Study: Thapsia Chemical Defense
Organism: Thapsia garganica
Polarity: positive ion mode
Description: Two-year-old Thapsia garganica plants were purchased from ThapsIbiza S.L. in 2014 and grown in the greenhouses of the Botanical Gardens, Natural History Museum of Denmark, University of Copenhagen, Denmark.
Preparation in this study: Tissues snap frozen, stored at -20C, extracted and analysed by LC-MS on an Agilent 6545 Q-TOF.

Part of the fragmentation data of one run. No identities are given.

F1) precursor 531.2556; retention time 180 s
83.0091=102  111.0039=41  125.0567=559  179.0825=231  239.1053=68  249.0878=374  267.0974=130  281.1530=25  325.1458=39  341.1711=999  341.2412=27  369.1657=238  429.1888=79  531.2562=202

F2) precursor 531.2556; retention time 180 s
83.0091=409  111.0056=88  125.0566=999  142.0766=60  157.0994=669  179.0817=733  223.1099=74  249.0879=864  267.0953=56  281.1501=77  288.1028=87  341.1729=139  369.1672=94  501.1006=58

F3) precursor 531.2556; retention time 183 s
83.0094=134  125.0570=382  157.0999=90  179.0831=293  223.1092=50  239.1011=57  249.0875=420  267.0982=156  281.1512=126  327.1563=65  341.1720=999  369.1653=138  429.1875=91  531.2564=157

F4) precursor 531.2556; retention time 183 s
83.0097=241  85.0994=29  111.0036=78  125.0565=999  125.0988=51  157.1003=704  179.0818=316  180.0856=51  239.1060=24  249.0881=755  267.0965=78  281.1532=44  341.1711=94  369.1674=88

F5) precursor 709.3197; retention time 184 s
186.2206=29  287.0546=211  287.1405=6  287.2440=7  288.7843=7  549.7909=10  605.1633=11  616.5368=29  676.2233=7  691.2073=22  701.3541=12  704.8515=9  706.0168=7  709.3223=999

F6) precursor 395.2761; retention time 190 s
105.0687=584  105.1093=58  123.0123=999  123.0699=70  143.0802=320  164.0009=734  189.0400=103  189.0599=256  248.8869=117  250.7584=110  287.0525=364  287.0732=129  307.0963=815  307.1766=49

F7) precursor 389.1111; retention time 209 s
149.0438=527  150.0415=21  207.0318=170  223.0628=999  223.1381=32  224.0638=94  281.0506=498  297.0817=237  355.0680=138  371.0991=35

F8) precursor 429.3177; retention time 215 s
45.0314=165  45.0437=24  45.0572=12  55.0541=162  55.0781=14  262.7799=45  288.9846=26  413.2797=40  429.3186=999

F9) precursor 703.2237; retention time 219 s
488.1412=10  515.1555=14  530.1759=12  558.1624=11  585.1934=16  629.1860=19  643.1974=9  643.2700=12  644.2099=154  645.2132=19  654.2292=9  671.1934=13  676.2134=9  703.2245=999

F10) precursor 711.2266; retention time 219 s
287.0581=88  490.2022=100  502.3288=161  527.1532=207  543.1862=99  591.1821=116  592.1508=89  620.5091=97  622.1953=128  647.1744=160  647.2452=205  651.2067=117  683.2347=89  711.2249=999

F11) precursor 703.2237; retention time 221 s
177.1099=13  504.1728=21  577.4354=11  599.2972=10  633.3205=10  644.2156=19  645.1519=9  654.8885=10  656.8361=11  682.2604=14  686.2886=22  694.2975=10  698.8391=8  703.2228=999

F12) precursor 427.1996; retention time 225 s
169.0242=163  169.0965=61  181.0520=229  263.1838=80  277.1492=72  307.1573=89  321.1750=506  325.1676=724  325.2690=65  325.9395=97  357.1703=93  363.2499=88  381.1957=999  383.1555=51

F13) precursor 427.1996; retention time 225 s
93.0689=282  119.0835=330  146.1053=407  173.0639=367  191.0743=244  223.0988=443  251.1273=967  263.1266=81  277.1469=666  279.1589=223  293.1475=134  303.1246=371  307.1561=999  325.1726=179

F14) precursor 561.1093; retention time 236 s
205.1195=27  271.8913=30  557.4498=8  558.0928=7  558.8055=13  561.1096=999

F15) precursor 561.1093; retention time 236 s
159.0798=999  169.0670=707  208.9513=725  269.0341=23  275.1974=345  275.2534=35  382.9631=160  383.0000=27  390.2460=90  484.9127=235  559.4162=41  561.1111=239

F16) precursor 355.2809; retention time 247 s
60.0421=999  60.0685=221  73.0468=743  73.0670=36  88.0212=554  139.0862=780  180.8688=509  180.8827=165

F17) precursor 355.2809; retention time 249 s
98.9730=999  99.0003=75  164.8704=182  180.8683=443  182.0422=387  206.2040=50

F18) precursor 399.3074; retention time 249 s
90.9753=999  90.9928=173  91.0137=45  217.1031=241  234.0859=597  234.1613=65  243.1183=373

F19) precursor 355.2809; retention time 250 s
164.8711=999  164.9222=77  198.0886=618  206.1293=195

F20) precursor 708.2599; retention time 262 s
115.0874=24  573.2281=70  616.2466=137  649.2249=25  649.2521=39  675.2605=974  675.3605=27  676.2615=186  690.2490=104  704.2505=23  708.2659=999

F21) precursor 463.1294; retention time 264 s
149.0446=361  207.0324=62  223.0633=999  223.1396=31  224.0650=41  281.0515=582  282.0542=50  297.0814=719  298.0820=41  341.0169=73  355.0694=359  371.1017=275  429.0889=86  445.1224=40

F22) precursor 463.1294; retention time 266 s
149.0447=325  167.0542=55  207.0325=53  223.0635=999  223.1373=41  224.0653=34  281.0508=607  297.0822=690  341.0157=36  355.0698=375  356.0716=37  371.1012=392  429.0882=74  445.1211=41

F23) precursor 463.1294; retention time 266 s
73.0462=168  149.0442=173  207.0316=266  223.0633=802  223.1399=30  224.0634=57  265.0202=39  266.9986=175  281.0511=999  281.1334=34  282.0513=66  297.0823=48  341.0179=33  355.0696=280

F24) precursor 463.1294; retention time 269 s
73.0449=118  149.0435=462  207.0305=90  223.0631=999  281.0504=790  297.0826=896  298.0817=173  341.0119=75  355.0685=630  371.0997=666  414.2324=121  429.0863=123  430.0871=65  445.1194=100

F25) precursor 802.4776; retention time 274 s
491.2567=20  492.2623=19  592.3220=17  675.3972=66  676.3702=64  714.4294=35  715.4005=16  715.4317=27  716.4062=102  755.4303=26  756.4368=145  773.4423=16  784.4714=63  802.4781=999

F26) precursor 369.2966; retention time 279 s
57.0318=538  57.0538=37  60.0427=478  220.0794=999  220.1065=134  220.1519=45  307.2342=90  369.2922=629

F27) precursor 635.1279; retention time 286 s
69.1022=77  73.0464=191  147.1170=184  171.1142=216  358.0729=243  358.1115=23  364.8258=25  528.2059=72  575.2242=148  575.2701=33  576.8459=47  631.5684=25  631.8917=50  635.1317=999

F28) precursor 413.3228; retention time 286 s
77.0372=617  77.0641=70  222.1559=999  222.1978=133  332.2235=354

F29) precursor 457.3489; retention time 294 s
122.0690=204  457.3501=999

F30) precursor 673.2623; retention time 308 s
523.1714=264  524.1792=71  541.1852=321  555.1968=54  556.2079=373  581.2245=41  595.1840=31  598.2166=45  599.2240=110  613.2435=44  641.2399=72  642.2449=925  643.2511=185  673.2620=999
